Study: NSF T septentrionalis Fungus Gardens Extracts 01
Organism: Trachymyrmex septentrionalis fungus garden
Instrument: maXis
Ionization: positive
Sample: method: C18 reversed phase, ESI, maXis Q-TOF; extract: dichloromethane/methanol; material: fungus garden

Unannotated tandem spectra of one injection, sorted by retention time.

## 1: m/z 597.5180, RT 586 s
strong (>30%): 264.1215 333.2900 343.2946 351.2979 352.2842 369.3127 580.4687 581.4768
medium (5-30%): 192.1351 237.2204 323.2689 324.2523 353.2947 370.3108 376.3188 387.3199 488.2970 597.5123

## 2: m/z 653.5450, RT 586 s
strong (>30%): 339.2647 357.2748 375.2817 653.5452
medium (5-30%): 311.2673 321.2555 335.2671 340.2427 349.2874 358.2740 368.2739 371.2893 385.3078 389.2988 403.3127 411.3513 417.3304 635.5393

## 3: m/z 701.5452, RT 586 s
strong (>30%): 369.2487 387.2624 405.2755 423.2846 701.5439
medium (5-30%): 290.2140 340.3577 359.2655 366.3753 370.2491 406.2709 411.3575 424.2864 425.3347 563.5057 683.5253 684.5300 698.4491

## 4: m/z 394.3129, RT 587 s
strong (>30%): 392.3887
medium (5-30%): 166.9880 167.9896 177.1600 199.9644 217.1638 224.0645 226.1204 275.2767 293.2852 305.2302 310.3067 353.3276 392.2026 392.3329
weak (<5%): 226.2509 266.2802 376.3219

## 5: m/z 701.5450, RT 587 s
strong (>30%): 369.2555 405.2725 423.2865 701.5491
medium (5-30%): 279.2652 359.0305 370.2542 387.2565 388.2517 389.2541 406.2779 417.3301 424.2999 563.5041 564.5293 665.5201 683.5339 698.4462

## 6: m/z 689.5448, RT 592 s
strong (>30%): 349.2807 367.2964 385.3068 411.3214 687.5215 689.5466
medium (5-30%): 225.2299 333.2828 339.2921 368.2814 386.3069 387.2921 403.3154 547.4740 551.4979 589.4335 672.5678 687.4584

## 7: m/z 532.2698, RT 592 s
strong (>30%): 239.1409 251.0484 280.2202 316.0797 317.0911 377.1922 420.1447 476.2063 530.3472 530.4724 532.2724
medium (5-30%): 168.9974 195.1214 245.1336 261.1169 263.1929 391.2014 530.2870

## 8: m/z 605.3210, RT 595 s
strong (>30%): 170.9699 181.0434 213.0140 396.1443 397.1550 603.4033 603.4444 603.5071
medium (5-30%): 190.1465 211.1376 255.0625 310.1706 340.0866 391.2588 432.3105 546.2558 569.2469 602.5225

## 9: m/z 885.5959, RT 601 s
strong (>30%): 220.0893 882.6149
medium (5-30%): 203.0643 256.2728 271.1063 295.3155 300.1705 308.2631 392.1775 395.2782 541.3278 742.6906 881.6219 882.0577 882.5259 883.5710 883.6065 883.6456

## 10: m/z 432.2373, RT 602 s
strong (>30%): 167.9948 168.9973 430.4391 432.2360
medium (5-30%): 169.9866 189.0878 190.1551 200.0303 248.1190 262.2075 295.0931 347.0664 356.2415 372.2198 414.4050 429.2226 429.4364 430.3717

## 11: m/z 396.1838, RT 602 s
strong (>30%): 199.9654
medium (5-30%): 165.9784 200.9709 201.9596 312.3183 379.3203 394.3458

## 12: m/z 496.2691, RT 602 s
strong (>30%): 240.2296 296.2950 494.4704
medium (5-30%): 167.9956 222.0045 242.2077 253.0475 255.2480 256.2655 264.1892 265.0839 270.2341 271.0534 313.2260 342.0190 406.0149 409.4503 448.4786

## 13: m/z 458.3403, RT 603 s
strong (>30%): 220.1109
medium (5-30%): 198.1813 218.0952 221.1163 375.2392 456.4466
weak (<5%): 222.1217 271.2374 428.4180 458.3387

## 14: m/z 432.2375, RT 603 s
strong (>30%): 167.9942 430.4389
medium (5-30%): 167.0737 181.1603 192.1467 216.9059 254.1064 263.1762 414.3810 429.3671 430.1633
weak (<5%): 285.1325 339.3013 346.3460 430.3586

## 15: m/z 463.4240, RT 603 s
strong (>30%): 256.2622 338.3393
medium (5-30%): 257.2650 339.3424

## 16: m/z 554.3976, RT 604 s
strong (>30%): 554.3989
medium (5-30%): 191.1421 472.3160 551.6312
weak (<5%): 171.1109 175.1866 192.1450 225.0358 229.1574 234.1133 297.3337 355.0645 393.3670 412.3681 416.2565 534.5095 540.4617 552.5488

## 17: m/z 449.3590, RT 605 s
strong (>30%): 449.3566
medium (5-30%): 337.2333 447.2944
weak (<5%): 167.9921 205.1362 224.1401 281.2308 304.1871 337.3422 338.2346 343.0131 351.2906 369.3506 418.2294 446.3692 446.4600 447.3655 447.4731

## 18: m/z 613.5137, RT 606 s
strong (>30%): 349.2840 351.2990 367.2950 368.2773 375.2840 385.3045 386.3052 403.3203 613.5148
medium (5-30%): 321.2565 339.2657 339.2989 340.2457 350.2745 352.2831 357.2719 369.3042 371.3286

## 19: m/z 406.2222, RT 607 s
strong (>30%): 406.2215
medium (5-30%): 167.9944 169.9895
weak (<5%): 166.9823 168.9899 173.0281 186.0333 210.0266 252.9935 265.2163 284.2703 344.2415 388.2122 403.3759 404.3340 404.3865

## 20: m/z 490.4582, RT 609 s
strong (>30%): 284.2934 364.3571 420.4181
medium (5-30%): 182.1863 252.2327 285.2993 365.3631 421.4188 490.4581
weak (<5%): 189.1607 282.2782

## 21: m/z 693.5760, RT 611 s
strong (>30%): 375.3004 393.3107 411.3203 412.3167 429.3303 690.5487 693.5755
medium (5-30%): 265.2539 365.3154 376.2975 394.3003 395.2985 397.3414 398.3469 430.3296 675.5610 676.5430 691.5513

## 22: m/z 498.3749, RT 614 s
strong (>30%): 207.1158
medium (5-30%): 169.0790 187.1432 198.2168 199.2167 208.1202 233.0712 234.1806 245.0369 254.2475 255.2543 257.0957 334.1749 353.2075 395.4276 469.3550 495.4660 496.4698

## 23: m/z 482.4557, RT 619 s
strong (>30%): 198.2204
medium (5-30%): 199.2235 244.2254

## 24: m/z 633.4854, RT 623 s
strong (>30%): 633.4846
medium (5-30%): 630.5887
weak (<5%): 173.1323 174.1321 221.1238 297.2745 323.2777 333.2888 338.2784 351.2980 360.2188 378.3056 383.3273 521.4166 522.4291 600.5051 617.4816 631.5360

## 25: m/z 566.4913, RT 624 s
strong (>30%): 208.1710 548.4813 549.4863 563.5383 564.5454 566.4861
medium (5-30%): 243.1302 261.2203 276.2364 282.2791 284.2547 288.2356 306.2775 324.2508 335.2068 401.2450 517.3163 564.4724

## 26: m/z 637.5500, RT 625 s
strong (>30%): 349.2845 351.3004 367.2957 369.3086 385.3034 403.3141
medium (5-30%): 237.2176 339.3005 350.2687 352.2880 357.2767 368.2786 371.3244 383.2882 383.3236 634.4975 635.4922 637.5509

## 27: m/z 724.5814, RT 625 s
strong (>30%): 235.2041 308.1497 393.2771 411.2849 412.2977 429.2918 430.3034 685.5214 686.5141 722.5397 722.7537
medium (5-30%): 279.2646 366.2777 383.2909 394.2782 397.2215 452.3286 687.5151

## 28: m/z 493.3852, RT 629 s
strong (>30%): 381.2599 493.3878
medium (5-30%): 226.2151 254.2457 269.1339 382.2631 383.2598 490.4414 491.4863
weak (<5%): 183.0841 475.4723

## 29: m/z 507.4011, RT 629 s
strong (>30%): 507.4031
medium (5-30%): 167.9979 187.1358 199.1248 207.1843 238.0769 246.2110 267.2031 268.2633 274.7968 280.3062 434.4560 443.9573 449.1659 477.4841 489.4722 505.4698 505.5671

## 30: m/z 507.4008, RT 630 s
strong (>30%): 167.9911 507.3992
medium (5-30%): 169.9946 175.0310 254.2478 263.1921 281.2102 294.3064 310.3251 333.2134 382.3992 394.3198 408.4521 465.3770 469.3681 472.2924 505.3353 505.4621

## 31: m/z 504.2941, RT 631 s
strong (>30%): 167.9924 191.1777
medium (5-30%): 169.9893 189.8828 241.2099 245.2269 251.0456 263.2433 284.2942 381.3012 385.1309 447.4194 458.2751 472.4632 501.3886 501.5221 502.4219 502.5183

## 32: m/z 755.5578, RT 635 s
strong (>30%): 204.0032 247.0692 256.2635 257.2683 284.2404 298.2722 323.1494 365.2524 368.2859 388.2937 409.3979 415.3207 752.7846 753.5331 753.6360
medium (5-30%): 231.2013 271.1282 458.3165

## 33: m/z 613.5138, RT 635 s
strong (>30%): 321.2545 343.2952 349.2838 351.2989 352.2879 355.2972 357.2737 368.2758 375.2867 385.3044 386.3014 403.3144 404.3191 611.4553 613.5181
medium (5-30%): 211.2010 337.2782 376.2844

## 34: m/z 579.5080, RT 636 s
strong (>30%): 236.2378 237.2208 254.1992 281.1830 283.3195 309.2825 323.2625 328.0782 333.2850 334.2869 351.2975 352.3041 369.3124 434.3012 453.2486 517.4296 577.4411 577.5393

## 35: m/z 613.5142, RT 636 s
strong (>30%): 349.2847 367.2946 368.2794 369.3112 385.3064 403.3142 611.4644 613.5099
medium (5-30%): 237.2156 322.2602 343.2910 350.2649 350.2884 351.2985 352.2885 375.2847 386.3044 610.4622

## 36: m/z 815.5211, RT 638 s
strong (>30%): 815.5231
medium (5-30%): 182.1053 263.1421 352.2924 688.3718 689.3749 690.3878 721.5004 739.5062 785.5372 811.5406 812.5512 813.5422 813.6328
weak (<5%): 217.1848 616.5173 694.0770 703.8027

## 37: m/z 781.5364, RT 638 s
strong (>30%): 781.5376
medium (5-30%): 197.0816 285.0139 295.2595 575.4333 693.9909 725.5410 766.6210 778.4677 778.5840 779.4687 779.5323
weak (<5%): 267.1365 466.3187 577.4270 709.4690 739.5462 779.6351

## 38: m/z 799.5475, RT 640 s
strong (>30%): 705.5200 706.5242
medium (5-30%): 229.0863 707.5316 796.5333
weak (<5%): 213.0569 738.5477 795.6339

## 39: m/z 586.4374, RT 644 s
strong (>30%): 418.2483 474.3142 530.3713
medium (5-30%): 196.1241 251.0673 306.1178 362.1917 419.2519 475.3186 476.3113 531.3704 584.5019 586.4398
weak (<5%): 222.0154 250.0612 363.1880 494.5151

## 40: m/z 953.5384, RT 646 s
strong (>30%): 305.2429 307.2610 406.1870 563.2300 564.2319 619.2841 643.4637 675.3529 731.4161 732.4178
medium (5-30%): 256.1287 407.1873 462.2437 471.2284 566.3590 620.2892 676.3538 677.3655

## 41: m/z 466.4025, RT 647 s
strong (>30%): 396.4198 397.4203
medium (5-30%): 212.1946 310.1478 398.4201 408.4569 409.4629 411.8867 436.2848 438.4200 447.2032 464.4143
weak (<5%): 399.7207

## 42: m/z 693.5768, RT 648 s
strong (>30%): 375.2973 393.3111 394.2978 411.3202 412.3226 417.3316 429.3322 690.5443 693.5748
medium (5-30%): 365.3156 366.3178 376.2950 399.3256 430.3316 576.4675 676.5583 691.3792 691.5458

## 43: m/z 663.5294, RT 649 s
strong (>30%): 349.2808 367.2946 368.2776 385.3058 403.3136 663.5267
medium (5-30%): 265.2463 339.3005 350.2680 383.3198 384.3256 386.2898 397.3388 411.3246 631.5420 645.5172 649.5459 661.5154

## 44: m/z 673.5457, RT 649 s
strong (>30%): 671.5333 673.5425
medium (5-30%): 326.2712 358.2361 535.4645 559.4691 656.5239 670.6238 671.6213
weak (<5%): 256.2633 369.3121

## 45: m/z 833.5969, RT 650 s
strong (>30%): 173.1279 181.0874 233.1752 273.2113 292.2132 311.1818 429.2768 643.4468 663.5497 759.5431 784.5409 796.5548 829.5392 830.5626 831.5322 831.5768 831.6523 832.0219

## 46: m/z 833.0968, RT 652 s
strong (>30%): 206.1463 215.1634 233.1752 371.2406 389.2866 469.3123 527.3500 663.5317 667.5688 706.4923 797.5356 817.6219 829.5408 829.5884 830.5374 830.5623 830.7218 831.5551

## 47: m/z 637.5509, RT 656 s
strong (>30%): 349.2851 351.3053 352.2873 367.2957 368.2793 369.3073 383.3226 385.3059 386.2885 403.3163
medium (5-30%): 237.2177 283.2602 333.2837 339.2967 353.2886 401.3285 635.4961 637.5585

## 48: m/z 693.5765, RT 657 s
strong (>30%): 411.3210 690.5464 691.3862 693.5745
medium (5-30%): 265.2473 365.3091 375.2979 393.3064 394.2903 397.3348 399.3181 412.3252 417.3318 429.3322 675.5677 690.4985 691.5029 691.5499

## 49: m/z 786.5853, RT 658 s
strong (>30%): 786.5848
medium (5-30%): 184.0706 674.4567 725.5397 726.5263 783.5776 784.5668
weak (<5%): 175.0985 279.1477 351.2157 368.3534 384.1759 547.3149 673.4498 713.4553 783.6781 784.6586 784.7946

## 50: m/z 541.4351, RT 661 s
strong (>30%): 261.1214 401.2758 541.4316
medium (5-30%): 245.2193 254.2418 259.2384 261.2170 263.0257 279.1363 365.1414 402.2875 467.8061 522.4478 524.5132 538.4711 538.5327 539.4990 539.5430

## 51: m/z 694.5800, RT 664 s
strong (>30%): 375.2966 393.3096 394.2948 411.3207 429.3326 691.5330
medium (5-30%): 265.2552 365.3182 376.2915 397.3360 399.3185 412.3219 417.3307 431.3338 675.5684 676.5633 692.5333 694.5856

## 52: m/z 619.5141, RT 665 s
strong (>30%): 351.3094 617.4794 619.5051
medium (5-30%): 243.1301 266.1822 305.2513 307.1700 360.2877 367.2915 369.3059 505.4348 506.4257 538.4283 559.4025 601.5399 603.4805 616.5765 617.5658

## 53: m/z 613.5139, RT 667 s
strong (>30%): 321.2550 349.2853 350.2790 351.2975 355.3000 357.2865 367.2975 368.2912 385.3034 386.3038 403.3179 595.5026 610.4308 610.5374 611.4337 613.5229
medium (5-30%): 311.2954 371.3263

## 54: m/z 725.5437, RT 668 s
strong (>30%): 723.5104 725.5431
medium (5-30%): 199.0422 209.0816 272.2509 309.1830 429.2631 430.2791 513.3290 558.2720 583.3552 668.5248 669.5144 669.9559 686.5129 722.5425 722.6510 723.6013

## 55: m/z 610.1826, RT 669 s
strong (>30%): 239.0948 285.0101 299.0603 355.0692 356.0684
medium (5-30%): 221.0822 240.0927 267.9979 281.0531 284.2966 344.9779 357.0648 357.3100 373.0757 385.3074 400.9825 415.0409 418.9945

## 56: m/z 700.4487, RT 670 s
strong (>30%): 453.2172 579.3574 589.4822 605.3781 683.4235 684.4261
medium (5-30%): 322.1661 353.0960 431.1390 434.2911 479.2349 535.4692 557.2828 558.2856 580.3652 590.4852 685.5515 686.5313

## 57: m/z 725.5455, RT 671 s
strong (>30%): 725.5428
medium (5-30%): 197.0797 429.2720 583.3536 605.3738 685.4922 686.5101 687.5220 722.5399 723.5276 723.5853
weak (<5%): 165.1122 187.0417 265.1090 317.2123 383.3266 469.3193 670.5460

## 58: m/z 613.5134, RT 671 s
strong (>30%): 281.0603 285.0089 299.0585 344.9726 349.2842 351.2712 351.3040 355.0656 356.0732 357.2815 358.0703 367.2902 383.3240 385.3049 386.2941 403.3187 613.5075
medium (5-30%): 267.0103

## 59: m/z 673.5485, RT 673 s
strong (>30%): 673.5451
medium (5-30%): 265.2495 358.3059 377.3162 387.3175 395.3232 414.3120 559.4894 560.4614 561.4602 614.5714 655.5547 656.5226 670.5144 670.6267 671.5227 671.5522 671.6073

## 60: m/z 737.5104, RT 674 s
strong (>30%): 737.5161
medium (5-30%): 693.5187 694.5242 734.5038 735.4676 735.6532
weak (<5%): 266.0919 284.1797 307.1971 455.2832 498.3782 499.3173 598.3939 634.5014 713.4449 733.6248 733.6581 735.5318
